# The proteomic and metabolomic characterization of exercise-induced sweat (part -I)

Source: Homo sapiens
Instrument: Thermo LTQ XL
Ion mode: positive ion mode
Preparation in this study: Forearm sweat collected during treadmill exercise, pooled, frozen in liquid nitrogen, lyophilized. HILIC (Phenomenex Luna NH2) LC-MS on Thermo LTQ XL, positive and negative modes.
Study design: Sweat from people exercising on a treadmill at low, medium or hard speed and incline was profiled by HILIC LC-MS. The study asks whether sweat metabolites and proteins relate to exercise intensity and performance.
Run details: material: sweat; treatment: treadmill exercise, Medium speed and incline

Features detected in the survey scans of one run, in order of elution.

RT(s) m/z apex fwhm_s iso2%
465 70.065 1.2e5 1 -
465 76.039 1.1e5 1 -
471 70.065 1.4e5 3 -
475 84.080 1.1e5 1 -
476 106.050 1.4e5 2 -
476 133.097 1.2e5 1 -
480 212.148 1.3e5 1 -
483 139.118 1.2e5 1 -
485 106.049 1.3e5 2 -
485 212.150 1.2e5 1 -
485 124.086 1.2e5 4 -
490 76.039 1.2e5 1 -
496 83.060 1.3e5 3 -
515 124.087 1.4e5 1 -
518 73.076 1.3e5 2 -
524 240.180 1.2e5 2 -
530 151.035 1.3e5 2 -
534 115.086 1.0e5 1 -
536 72.080 1.2e5 1 -
537 139.119 1.1e5 1 -
538 139.118 1.3e5 1 -
558 212.149 1.3e5 1 -
580 72.081 1.4e5 2 -
583 76.039 1.1e5 2 -
584 72.081 1.3e5 1 -
587 75.100 1.3e5 4 -
604 87.091 1.2e5 2 -
612 75.099 1.3e5 4 -
616 90.091 1.4e5 1 -
617 75.100 1.3e5 2 -
631 75.099 1.3e5 2 -
641 87.091 1.2e5 1 -
684 133.105 1.2e5 2 -
714 73.076 1.4e5 1 -
725 111.055 1.3e5 2 -
742 72.081 1.4e5 2 -
746 124.100 1.4e5 2 -
755 87.092 1.4e5 2 -
758 73.076 1.3e5 2 -
764 105.042 1.2e5 2 -
771 72.081 1.4e5 1 -
771 79.990 1.4e5 1 -
772 87.091 1.4e5 2 -
780 79.990 1.3e5 1 -
781 83.060 1.2e5 1 -
785 79.989 1.1e5 2 -
785 83.060 1.0e5 1 -
785 84.080 1.2e5 1 -
788 139.119 1.3e5 2 -
790 73.076 1.1e5 3 -
793 83.060 1.2e5 3 -
793 72.080 1.3e5 3 -
794 212.147 1.4e5 1 -
796 79.990 1.3e5 2 -
801 83.060 1.2e5 4 -
802 122.084 1.2e5 2 -
804 84.081 1.3e5 4 -
809 102.127 1.0e5 1 -
813 86.096 1.3e5 1 -
814 70.065 1.4e5 5 -
818 72.081 1.2e5 2 -
821 83.060 1.3e5 1 -
821 72.080 1.3e5 3 -
823 73.076 1.3e5 1 -
827 76.039 1.1e5 4 -
828 70.065 1.2e5 5 -
828 60.080 1.1e5 1 -
828 83.060 1.4e5 3 -
828 79.990 1.3e5 1 -
831 73.076 1.2e5 2 -
835 83.060 1.2e5 2 -
835 76.039 1.1e5 1 -
838 72.080 1.1e5 2 -
840 83.060 1.3e5 2 -
840 217.104 1.0e5 1 -
842 90.091 1.2e5 8 -
843 70.065 1.3e5 3 -
843 75.100 1.1e5 2 -
844 72.080 8.4e4 1 -
848 90.091 1.1e5 3 -
848 73.076 1.2e5 2 -
852 83.060 1.1e5 1 -
854 76.039 1.3e5 6 -
863 73.076 1.3e5 4 -
867 73.076 1.0e5 2 -
867 87.092 7.7e4 2 -
868 105.042 8.7e4 1 -
875 86.096 1.4e5 6 -
875 139.118 8.3e4 1 -
877 75.100 1.2e5 5 -
879 70.065 9.1e4 3 -
879 83.060 1.2e5 1 -
880 186.859 1.4e5 2 -
880 87.091 1.4e5 2 -
882 83.060 1.3e5 2 -
883 217.104 1.4e5 1 -
888 90.091 1.0e5 1 -
889 83.060 1.3e5 3 -
889 75.100 1.1e5 4 -
889 73.076 1.1e5 3 -
890 70.065 8.9e4 2 -
892 105.042 1.3e5 4 -
893 105.042 1.2e5 1 -
895 105.042 1.2e5 2 -
897 83.060 1.3e5 4 -
899 73.076 9.9e4 2 -
900 70.065 9.5e4 3 -
902 105.042 1.4e5 11 -
903 75.100 1.1e5 2 -
905 73.076 1.1e5 2 -
905 83.060 1.2e5 1 -
907 186.868 1.4e5 2 -
909 70.065 1.0e5 1 -
910 86.096 1.3e5 3 -
911 76.039 8.6e4 1 -
911 105.042 1.3e5 2 -
915 72.081 9.3e4 2 -
917 86.096 1.2e5 1 -
918 76.039 8.8e4 1 -
918 73.076 1.2e5 7 -
918 83.060 1.2e5 2 -
919 75.099 1.0e5 2 -
921 70.065 8.9e4 2 -
922 75.100 1.0e5 2 -
926 83.060 9.9e4 5 -
934 70.065 1.1e5 2 -
934 86.096 1.3e5 10 -
935 72.080 1.0e5 2 -
937 73.076 1.0e5 3 -
939 186.884 1.3e5 1 -
940 186.864 1.4e5 3 -
941 186.883 1.2e5 1 -
942 70.065 1.2e5 1 -
945 83.060 1.0e5 3 -
945 73.076 1.1e5 1 -
951 217.104 1.3e5 4 -
952 83.060 1.3e5 2 -
954 83.060 1.1e5 1 -
954 124.087 1.2e5 2 -
958 73.076 8.4e4 2 -
959 83.060 1.1e5 3 -
961 72.081 8.7e4 2 -
965 86.096 1.3e5 7 -
968 83.060 1.3e5 2 -
969 86.096 1.0e5 1 -
971 73.076 1.2e5 2 -
973 186.883 1.4e5 3 -
975 73.076 9.2e4 1 -
975 83.060 1.1e5 2 -
981 73.076 1.1e5 3 -
981 83.060 1.3e5 1 -
982 217.104 9.1e4 2 -
987 73.076 1.1e5 5 -
988 186.852 1.1e5 2 -
989 83.060 1.3e5 5 -
995 87.091 8.2e4 2 -
997 83.060 1.2e5 1 -
999 87.091 1.2e5 3 -
1000 217.104 1.0e5 1 -
1000 75.099 1.0e5 1 -
1006 86.096 1.3e5 1 -
1006 83.060 1.3e5 4 -
1009 87.091 1.0e5 1 -
1010 86.096 1.1e5 3 -
1010 72.080 8.3e4 3 -
1014 75.100 8.8e4 1 -
1017 86.096 1.2e5 4 -
1019 87.092 9.9e4 2 -
1020 83.060 7.0e4 1 -
1021 86.096 1.3e5 3 -
1022 73.076 9.2e4 1 -
1022 87.091 1.0e5 1 -
1023 217.106 1.3e5 1 -
1024 86.096 1.1e5 2 -
1028 217.104 1.3e5 1 -
1028 87.091 1.1e5 2 -
1030 75.099 7.9e4 2 -
1031 86.096 1.3e5 4 -
1032 73.076 1.3e5 2 -
1032 124.087 1.3e5 6 -
1035 70.065 1.0e5 2 -
1036 83.060 1.2e5 3 -
1037 124.086 1.3e5 1 -
1038 409.150 1.2e5 2 -
1040 72.080 1.1e5 1 -
1040 186.884 1.3e5 1 -
1042 70.065 9.3e4 2 -
1042 83.060 9.6e4 2 -
1044 217.105 1.4e5 3 -
1045 72.080 8.3e4 2 -
1049 73.076 1.1e5 1 -
1049 87.091 1.1e5 8 -
1049 124.086 1.4e5 5 -
1050 86.096 1.2e5 5 -
1050 72.080 1.3e5 2 -
1052 73.076 1.3e5 2 -
1053 72.080 9.2e4 2 -
1054 86.096 1.2e5 9 -
1054 124.087 1.1e5 1 -
1055 70.065 1.0e5 2 -
1059 87.091 1.1e5 2 -
1061 83.060 1.1e5 1 -
1062 217.104 1.0e5 1 -
1064 195.122 1.3e5 6 -
1065 124.087 1.1e5 2 -
1066 86.096 1.2e5 1 -
1068 87.091 1.2e5 2 -
1069 70.065 9.3e4 1 -
1070 124.087 1.1e5 4 -
1071 73.076 1.0e5 2 -
1072 87.091 1.2e5 2 -
1075 186.896 1.1e5 1 -
1075 73.076 1.2e5 3 -
1075 70.065 9.6e4 2 -
1078 83.060 1.0e5 2 -
1084 86.096 1.3e5 7 -
1085 87.091 1.2e5 2 -
1087 73.076 1.0e5 6 -
1087 75.099 8.2e4 2 -
1089 87.092 1.3e5 2 -
1091 186.862 1.4e5 2 -
1091 186.878 1.4e5 1 -
1095 86.096 1.2e5 3 -
1097 73.076 9.5e4 1 -
1098 87.091 1.2e5 6 -
1098 124.086 1.4e5 3 -
1100 83.060 8.7e4 1 -
1100 217.104 1.3e5 3 -
1101 72.081 9.4e4 1 -
1102 195.123 1.3e5 4 -
1103 87.091 1.3e5 4 -
1103 70.065 9.6e4 1 -
1103 86.096 1.3e5 2 -
1105 217.104 1.2e5 1 -
1107 73.076 1.1e5 6 -
1107 186.887 1.3e5 2 -
1108 86.096 1.2e5 2 -
1108 217.104 9.6e4 2 -
1113 87.091 1.2e5 5 -
1113 86.096 1.1e5 7 -
1113 70.065 8.2e4 2 -
1114 186.876 1.4e5 1 -
1115 72.081 1.0e5 1 -
1121 195.121 1.1e5 2 -
1127 87.091 1.2e5 7 -
1127 186.880 1.4e5 2 -
1129 73.076 7.9e4 1 -
1130 124.087 1.4e5 4 -
1132 217.104 1.4e5 6 -
1133 87.092 1.2e5 1 -
1135 195.122 1.4e5 6 -
1138 195.122 1.2e5 1 -
1138 124.086 1.1e5 2 -
1140 83.060 8.7e4 2 -
1140 124.087 1.0e5 1 -
1142 87.091 1.3e5 5 -
1143 72.081 9.7e4 2 -
1145 186.865 1.3e5 2 -
1145 186.882 1.3e5 3 -
1147 186.901 9.8e4 1 -
1148 86.096 9.2e4 3 -
1150 87.091 1.4e5 6 -
1151 186.884 1.4e5 2 -
1151 72.080 1.1e5 3 -
1151 90.091 8.9e4 1 -
1152 86.096 1.2e5 2 -
1156 87.091 1.3e5 4 -
1156 217.106 1.3e5 1 -
1159 73.076 1.1e5 2 -
1160 409.154 1.2e5 2 -
1160 83.060 8.7e4 2 -
1160 86.096 1.2e5 6 -
1164 72.080 1.3e5 3 -
1164 217.104 1.1e5 1 -
1166 124.086 1.1e5 3 -
1168 195.122 1.4e5 3 -
1172 73.076 1.2e5 2 -
1172 409.150 9.5e4 2 -
1172 87.091 1.1e5 3 -
1176 73.076 7.4e4 2 -
1176 217.104 1.4e5 2 -
1177 83.060 1.3e5 1 -
1177 86.096 9.3e4 1 -
1180 217.105 1.3e5 2 -
1181 86.096 1.2e5 2 -
1181 72.081 1.1e5 2 -
1184 90.055 1.1e5 4 -
1185 90.091 8.9e4 2 -
1185 72.081 7.8e4 1 -
1185 186.883 1.3e5 2 -
1186 86.096 1.1e5 8 -
1187 87.091 1.2e5 2 -
1188 72.080 9.2e4 1 -
1191 87.091 9.8e4 4 -
1194 217.105 1.0e5 1 -
1195 87.091 1.2e5 3 -
1198 87.091 1.0e5 2 -
1199 86.096 1.2e5 1 -
1203 72.080 8.4e4 4 -
1203 75.099 9.7e4 2 -
1204 409.149 1.2e5 2 -
1204 186.886 1.1e5 1 -
1210 73.076 8.4e4 2 -
1211 195.122 1.2e5 2 -
1212 83.060 8.9e4 3 -
1212 87.091 1.1e5 2 -
1213 186.874 1.3e5 1 -
1215 83.060 9.7e4 2 -
1215 217.104 1.2e5 3 -
1216 86.096 1.4e5 3 -
1216 73.076 1.0e5 1 -
1218 90.055 1.2e5 8 -
1219 86.096 1.3e5 4 -
1219 72.080 9.4e4 2 -
1221 87.091 1.3e5 1 -
1221 124.086 1.3e5 6 -
1224 87.091 1.1e5 4 -
1226 217.104 1.4e5 2 -
1229 87.092 1.1e5 3 -
1232 124.087 1.3e5 6 -
1232 195.123 1.3e5 6 -
1233 217.105 1.1e5 2 -
1238 217.104 1.4e5 2 -
1240 87.092 1.2e5 3 -
1240 86.096 1.0e5 3 -
1241 72.081 1.3e5 5 -
1243 87.092 1.3e5 2 -
1244 186.862 1.4e5 1 -
1244 409.152 1.4e5 3 -
1248 217.104 1.3e5 3 -
1249 86.096 1.1e5 2 -
1250 87.091 1.3e5 4 -
1251 217.104 1.1e5 3 -
1251 70.065 8.3e4 1 -
1252 124.086 1.1e5 1 -
1254 87.091 1.1e5 2 -
1254 217.105 9.9e4 1 -
1256 72.081 7.8e4 1 -
1257 195.123 1.3e5 2 -
1258 70.065 7.2e4 1 -
1259 124.087 1.2e5 7 -
1260 86.096 1.1e5 1 -
1263 124.087 1.4e5 7 -
1264 72.080 9.1e4 2 -
1264 86.096 1.3e5 1 -
1268 86.096 1.2e5 5 -
1268 217.104 1.2e5 3 -
1269 72.080 8.1e4 2 -
1270 87.091 1.4e5 5 -
1271 72.081 1.1e5 3 -
1271 73.076 8.1e4 2 -
1276 87.091 1.3e5 8 -
1278 86.096 1.3e5 9 -
1280 124.086 1.4e5 1 -
1281 87.092 1.1e5 1 -
1281 90.054 9.3e4 1 -
1281 217.104 1.1e5 2 -
1283 87.091 1.0e5 1 -
1285 186.879 1.4e5 2 -
1285 124.086 1.2e5 2 -
1286 409.151 1.2e5 2 -
1286 83.060 1.2e5 3 -
1287 87.092 1.3e5 3 -
